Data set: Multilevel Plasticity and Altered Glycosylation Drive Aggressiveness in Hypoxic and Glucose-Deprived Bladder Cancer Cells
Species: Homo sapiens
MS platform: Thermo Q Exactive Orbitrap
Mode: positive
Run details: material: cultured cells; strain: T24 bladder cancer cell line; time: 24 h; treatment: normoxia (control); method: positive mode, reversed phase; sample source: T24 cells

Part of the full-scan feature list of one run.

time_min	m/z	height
4.45	131.086	5.9e4
4.47	135.979	2.0e5
4.47	115.964	1.9e5
4.47	137.096	1.6e5
4.47	272.919	9.5e4
4.47	192.976	8.4e4
4.47	379.084	6.1e4
4.49	110.023	1.8e5
4.49	122.060	1.7e5
4.49	162.099	6.5e4
4.52	195.993	1.7e5
4.52	140.488	6.8e4
4.52	211.169	6.3e4
4.52	105.034	6.2e4
4.54	195.138	2.2e5
4.54	214.016	1.9e5
4.54	192.175	1.2e5
4.54	190.126	9.3e4
4.56	113.968	1.3e5
4.56	213.149	9.1e4
4.56	230.175	7.0e4
4.56	179.143	6.8e4
4.56	125.991	6.6e4
4.56	150.951	6.4e4
4.56	537.165	6.3e4
4.56	121.966	5.9e4
4.58	129.979	2.7e5
4.58	233.966	8.3e4
4.58	191.977	7.0e4
4.58	175.112	5.9e4
4.60	214.180	2.2e5
4.60	170.154	8.9e4
4.60	153.054	6.2e4
4.60	157.974	6.1e4
4.60	252.136	6.0e4
4.60	184.989	5.7e4
4.60	104.009	5.6e4
4.60	229.893	5.2e4
4.62	82.023	2.6e5
4.62	277.128	2.6e5
4.62	236.162	1.6e5
4.62	299.110	1.4e5
4.62	154.940	1.1e5
4.62	157.049	1.0e5
4.62	155.043	1.0e5
4.62	203.091	9.8e4
4.62	178.946	9.0e4
4.62	103.095	6.0e4
4.64	90.009	2.6e5
4.64	246.152	1.6e5
4.64	105.492	9.3e4
4.64	167.982	7.4e4
4.64	401.874	6.5e4
4.64	137.071	6.2e4
4.66	136.005	1.4e5
4.66	141.037	9.8e4
4.66	83.039	9.4e4
4.66	159.117	8.0e4
4.68	217.038	2.2e5
4.68	165.983	2.1e5
4.68	132.537	1.4e5
4.68	217.047	6.0e4
4.71	163.491	7.2e4
4.71	148.475	7.1e4
4.71	206.117	7.1e4
4.71	213.983	6.5e4
4.71	309.948	6.1e4
4.71	131.086	5.2e4
4.73	251.125	1.2e5
4.73	113.970	8.9e4
4.73	154.978	8.8e4
4.73	143.085	7.0e4
4.73	149.030	6.4e4
4.73	528.499	5.8e4
4.73	141.127	5.5e4
4.73	143.045	5.5e4
4.75	327.918	2.6e5
4.75	302.144	1.4e5
4.77	177.091	7.9e4
4.77	179.985	6.1e4
4.77	153.998	6.1e4
4.79	107.071	6.6e4
4.81	178.991	1.6e5
4.81	129.127	8.1e4
4.81	214.040	5.5e4
4.83	83.537	1.9e5
4.83	136.016	1.8e5
4.83	138.063	8.3e4
4.85	90.009	2.5e5
4.85	94.546	2.1e5
4.85	168.025	1.1e5
4.85	258.065	9.8e4
4.85	98.516	8.1e4
4.85	163.990	6.5e4
4.85	160.987	5.9e4
4.85	115.958	5.8e4
4.85	125.982	5.7e4
4.85	232.928	4.9e4
4.88	166.022	7.9e4
4.88	144.037	5.8e4
